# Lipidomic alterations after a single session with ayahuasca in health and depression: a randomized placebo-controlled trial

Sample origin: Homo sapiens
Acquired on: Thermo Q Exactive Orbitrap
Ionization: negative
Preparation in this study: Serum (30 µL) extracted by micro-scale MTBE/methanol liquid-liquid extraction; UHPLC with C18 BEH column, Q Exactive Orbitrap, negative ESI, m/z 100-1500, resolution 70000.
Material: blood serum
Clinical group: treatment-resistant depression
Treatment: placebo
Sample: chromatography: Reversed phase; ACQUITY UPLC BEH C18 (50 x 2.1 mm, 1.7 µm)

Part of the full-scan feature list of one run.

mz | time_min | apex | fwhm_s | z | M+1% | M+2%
169.017 | 9.50 | 1.5e5 | 4 | - | - | -
389.182 | 9.50 | 1.2e5 | 9 | - | - | -
194.989 | 9.50 | 1.0e5 | 19 | - | - | -
593.317 | 9.50 | 1.0e5 | 7 | - | - | -
465.571 | 9.52 | 1.6e5 | 10 | - | - | -
229.145 | 9.52 | 1.5e5 | 8 | - | - | -
204.026 | 9.52 | 1.3e5 | 8 | - | - | -
568.353 | 9.52 | 1.2e5 | 10 | - | - | -
846.622 | 9.52 | 1.1e5 | 15 | - | - | -
669.258 | 9.52 | 1.0e5 | 13 | - | - | -
457.999 | 9.53 | 1.7e5 | 33 | - | - | -
173.118 | 9.53 | 1.4e5 | 25 | - | - | -
194.928 | 9.53 | 1.4e5 | 25 | - | - | -
343.176 | 9.53 | 1.3e5 | 34 | - | - | -
459.260 | 9.53 | 1.3e5 | 11 | - | - | -
742.297 | 9.53 | 1.1e5 | 3 | - | - | -
221.999 | 9.53 | 9.5e4 | 9 | - | - | -
465.335 | 9.54 | 3.6e5 | 16 | - | - | -
920.633 | 9.54 | 3.1e5 | 6 | 1 | 52 | -
686.569 | 9.54 | 1.6e5 | 24 | - | - | -
125.097 | 9.54 | 1.4e5 | 34 | - | - | -
387.330 | 9.54 | 1.3e5 | 10 | - | - | -
509.316 | 9.54 | 1.2e5 | 7 | - | - | -
327.145 | 9.54 | 1.2e5 | 9 | - | - | -
359.208 | 9.54 | 1.1e5 | 15 | - | - | -
495.345 | 9.55 | 2.0e5 | 12 | - | - | -
336.964 | 9.55 | 1.7e5 | 25 | - | - | -
173.082 | 9.55 | 1.2e5 | 11 | - | - | -
269.013 | 9.55 | 1.2e5 | 17 | - | - | -
209.067 | 9.55 | 1.0e5 | 6 | - | - | -
769.316 | 9.55 | 9.5e4 | 6 | - | - | -
403.233 | 9.55 | 9.5e4 | 16 | - | - | -
429.250 | 9.55 | 8.8e4 | 4 | - | - | -
681.302 | 9.56 | 1.7e5 | 9 | - | - | -
415.234 | 9.56 | 1.7e5 | 14 | - | - | -
442.980 | 9.56 | 1.6e5 | 28 | - | - | -
229.108 | 9.56 | 1.4e5 | 20 | - | - | -
532.982 | 9.56 | 1.0e5 | 6 | - | - | -
579.536 | 9.56 | 9.9e4 | 7 | - | - | -
186.114 | 9.56 | 9.8e4 | 4 | - | - | -
227.129 | 9.56 | 9.6e4 | 8 | - | - | -
184.098 | 9.56 | 8.1e4 | 11 | - | - | -
279.918 | 9.58 | 3.6e5 | 5 | - | - | -
361.012 | 9.58 | 1.1e5 | 6 | - | - | -
800.582 | 9.59 | 1.3e5 | 11 | - | - | -
475.254 | 9.59 | 1.1e5 | 18 | - | - | -
748.332 | 9.60 | 1.7e5 | 16 | - | - | -
743.295 | 9.60 | 1.6e5 | 12 | - | - | -
331.177 | 9.60 | 1.2e5 | 9 | - | - | -
597.349 | 9.60 | 1.0e5 | 6 | - | - | -
291.008 | 9.60 | 9.8e4 | 4 | - | - | -
280.974 | 9.61 | 1.9e5 | 38 | - | - | -
512.329 | 9.61 | 1.3e5 | 7 | - | - | -
301.981 | 9.61 | 1.1e5 | 9 | - | - | -
229.045 | 9.61 | 1.0e5 | 7 | - | - | -
441.018 | 9.62 | 2.0e5 | 12 | - | - | -
336.910 | 9.62 | 1.3e5 | 14 | - | - | -
412.951 | 9.62 | 1.3e5 | 38 | - | - | -
168.030 | 9.62 | 1.1e5 | 7 | - | - | -
227.165 | 9.64 | 1.8e5 | 38 | - | - | -
162.020 | 9.64 | 1.5e5 | 40 | - | - | -
203.983 | 9.64 | 1.5e5 | 24 | - | - | -
217.108 | 9.64 | 1.4e5 | 28 | - | - | -
294.179 | 9.64 | 1.2e5 | 8 | - | - | -
169.017 | 9.64 | 1.2e5 | 7 | - | - | -
311.902 | 9.64 | 1.1e5 | 4 | - | - | -
465.578 | 9.64 | 1.1e5 | 5 | - | - | -
369.301 | 9.65 | 1.3e5 | 12 | - | - | -
174.992 | 9.66 | 1.4e5 | 16 | - | - | -
333.156 | 9.66 | 8.8e4 | 4 | - | - | -
778.588 | 9.67 | 2.9e5 | 4 | - | - | -
767.286 | 9.67 | 1.8e5 | 6 | - | - | -
802.265 | 9.67 | 1.7e5 | 23 | - | - | -
217.017 | 9.67 | 1.7e5 | 47 | - | - | -
433.208 | 9.67 | 1.5e5 | 8 | - | - | -
407.283 | 9.67 | 1.4e5 | 6 | - | - | -
535.386 | 9.67 | 1.3e5 | 13 | - | - | -
630.342 | 9.67 | 1.1e5 | 5 | - | - | -
221.067 | 9.67 | 1.1e5 | 9 | - | - | -
389.218 | 9.67 | 1.0e5 | 7 | - | - | -
393.171 | 9.67 | 9.5e4 | 9 | - | - | -
113.061 | 9.67 | 9.4e4 | 9 | - | - | -
213.016 | 9.67 | 9.2e4 | 8 | - | - | -
621.299 | 9.69 | 3.2e5 | 17 | - | - | -
593.318 | 9.69 | 1.3e5 | 10 | - | - | -
403.197 | 9.69 | 1.2e5 | 15 | - | - | -
588.306 | 9.69 | 1.1e5 | 5 | - | - | -
359.208 | 9.69 | 9.9e4 | 4 | - | - | -
204.026 | 9.70 | 1.3e5 | 16 | - | - | -
178.095 | 9.70 | 1.2e5 | 20 | - | - | -
378.985 | 9.71 | 1.1e5 | 9 | - | - | -
122.033 | 9.72 | 1.1e5 | 7 | - | - | -
315.181 | 9.72 | 8.3e4 | 7 | - | - | -
209.969 | 9.73 | 1.7e5 | 17 | - | - | -
173.118 | 9.73 | 1.2e5 | 3 | - | - | -
187.134 | 9.75 | 1.2e5 | 6 | - | - | -
158.989 | 9.75 | 1.2e5 | 7 | - | - | -
219.999 | 9.75 | 1.1e5 | 9 | - | - | -
363.043 | 9.75 | 1.1e5 | 12 | - | - | -
229.045 | 9.76 | 1.5e5 | 10 | - | - | -
677.291 | 9.76 | 1.1e5 | 7 | - | - | -
163.040 | 9.76 | 9.9e4 | 3 | - | - | -
285.207 | 9.77 | 1.0e5 | 12 | - | - | -
200.174 | 9.78 | 1.2e5 | 5 | - | - | -
392.906 | 9.78 | 1.0e5 | 17 | - | - | -
586.334 | 9.78 | 7.8e4 | 5 | - | - | -
279.918 | 9.79 | 2.5e5 | 10 | - | - | -
558.302 | 9.79 | 1.5e5 | 20 | - | - | -
148.970 | 9.79 | 1.3e5 | 17 | - | - | -
407.283 | 9.79 | 1.3e5 | 5 | - | - | -
126.905 | 9.79 | 1.2e5 | 16 | - | - | -
509.316 | 9.79 | 1.1e5 | 9 | - | - | -
327.254 | 9.79 | 1.1e5 | 4 | - | - | -
371.171 | 9.79 | 1.0e5 | 17 | - | - | -
121.944 | 9.81 | 2.5e5 | 53 | - | - | -
733.550 | 9.81 | 2.2e5 | 14 | 1 | 39 | -
526.332 | 9.81 | 1.1e5 | 9 | - | - | -
461.240 | 9.81 | 9.2e4 | 7 | - | - | -
269.013 | 9.82 | 1.3e5 | 7 | - | - | -
226.145 | 9.82 | 1.0e5 | 8 | - | - | -
418.913 | 9.82 | 1.0e5 | 14 | - | - | -
407.265 | 9.82 | 8.3e4 | 5 | - | - | -
169.929 | 9.83 | 2.9e5 | 44 | - | - | -
194.989 | 9.83 | 1.3e5 | 7 | - | - | -
358.946 | 9.83 | 1.2e5 | 7 | - | - | -
299.186 | 9.83 | 1.1e5 | 11 | - | - | -
209.067 | 9.83 | 1.0e5 | 6 | - | - | -
216.986 | 9.83 | 8.9e4 | 6 | - | - | -
346.879 | 9.84 | 1.4e5 | 4 | - | - | -
537.313 | 9.84 | 1.4e5 | 11 | - | - | -
255.949 | 9.84 | 1.3e5 | 38 | - | - | -
828.283 | 9.84 | 1.2e5 | 4 | - | - | -
225.113 | 9.84 | 1.1e5 | 18 | - | - | -
313.931 | 9.85 | 2.5e5 | 18 | - | - | -
428.916 | 9.85 | 1.8e5 | 12 | - | - | -
287.912 | 9.85 | 1.6e5 | 19 | - | - | -
168.030 | 9.85 | 1.2e5 | 11 | - | - | -
331.176 | 9.85 | 1.2e5 | 8 | - | - | -
171.020 | 9.85 | 1.1e5 | 6 | - | - | -
419.229 | 9.85 | 1.1e5 | 6 | - | - | -
619.325 | 9.85 | 9.8e4 | 8 | - | - | -
298.247 | 9.87 | 1.5e5 | 25 | - | - | -
403.197 | 9.87 | 1.2e5 | 10 | - | - | -
387.330 | 9.88 | 1.2e5 | 13 | - | - | -
245.997 | 9.88 | 1.1e5 | 14 | - | - | -
278.001 | 9.88 | 9.3e4 | 4 | - | - | -
156.005 | 9.88 | 8.6e4 | 7 | - | - | -
562.289 | 9.89 | 1.8e5 | 35 | - | - | -
216.989 | 9.89 | 1.5e5 | 30 | - | - | -
359.208 | 9.89 | 1.1e5 | 4 | - | - | -
333.155 | 9.89 | 1.1e5 | 7 | - | - | -
429.213 | 9.89 | 1.0e5 | 4 | - | - | -
778.588 | 9.90 | 3.0e5 | 4 | - | - | -
299.150 | 9.90 | 2.2e5 | 20 | - | - | -
431.228 | 9.90 | 1.8e5 | 39 | - | - | -
767.288 | 9.90 | 1.8e5 | 14 | - | - | -
375.203 | 9.90 | 1.7e5 | 14 | - | - | -
378.985 | 9.90 | 1.5e5 | 5 | - | - | -
642.264 | 9.90 | 1.5e5 | 9 | - | - | -
844.605 | 9.90 | 1.5e5 | 8 | - | - | -
392.906 | 9.90 | 1.3e5 | 6 | - | - | -
270.252 | 9.90 | 1.2e5 | 8 | - | - | -
257.052 | 9.90 | 1.0e5 | 4 | - | - | -
659.550 | 9.90 | 9.9e4 | 6 | - | - | -
495.337 | 9.91 | 2.7e5 | 17 | - | - | -
353.343 | 9.91 | 2.4e5 | 23 | - | - | -
998.565 | 9.91 | 2.1e5 | 17 | - | - | -
217.087 | 9.91 | 1.7e5 | 8 | - | - | -
644.358 | 9.91 | 1.5e5 | 6 | - | - | -
467.286 | 9.91 | 1.5e5 | 12 | - | - | -
364.889 | 9.91 | 1.4e5 | 22 | - | - | -
209.969 | 9.91 | 1.4e5 | 14 | - | - | -
677.292 | 9.91 | 1.4e5 | 6 | - | - | -
141.062 | 9.91 | 1.4e5 | 14 | - | - | -
215.129 | 9.91 | 1.3e5 | 30 | - | - | -
315.181 | 9.91 | 1.3e5 | 5 | - | - | -
209.004 | 9.91 | 1.2e5 | 10 | - | - | -
127.076 | 9.91 | 1.1e5 | 17 | - | - | -
355.978 | 9.91 | 9.9e4 | 4 | - | - | -
742.337 | 9.91 | 8.9e4 | 4 | - | - | -
137.027 | 9.93 | 4.2e5 | 23 | - | - | -
182.989 | 9.94 | 1.3e5 | 13 | - | - | -
231.087 | 9.94 | 1.1e5 | 7 | - | - | -
816.532 | 9.96 | 2.5e5 | 27 | - | - | -
495.344 | 9.96 | 1.7e5 | 5 | - | - | -
637.306 | 9.96 | 1.5e5 | 16 | - | - | -
445.259 | 9.96 | 1.4e5 | 9 | - | - | -
473.282 | 9.98 | 1.3e5 | 9 | - | - | -
343.176 | 9.98 | 1.3e5 | 14 | - | - | -
866.592 | 9.99 | 4.7e5 | 15 | 1 | 51 | -
664.381 | 9.99 | 1.6e5 | 12 | - | - | -
486.310 | 9.99 | 1.6e5 | 41 | - | - | -
346.879 | 9.99 | 1.6e5 | 5 | - | - | -
711.304 | 9.99 | 1.4e5 | 7 | - | - | -
229.108 | 9.99 | 1.2e5 | 12 | - | - | -
343.212 | 9.99 | 9.2e4 | 6 | - | - | -
826.561 | 10.00 | 3.4e5 | 19 | 1 | 54 | -
653.584 | 10.00 | 2.6e5 | 8 | - | - | -
144.111 | 10.00 | 2.1e5 | 33 | - | - | -
471.281 | 10.00 | 2.0e5 | 15 | - | - | -
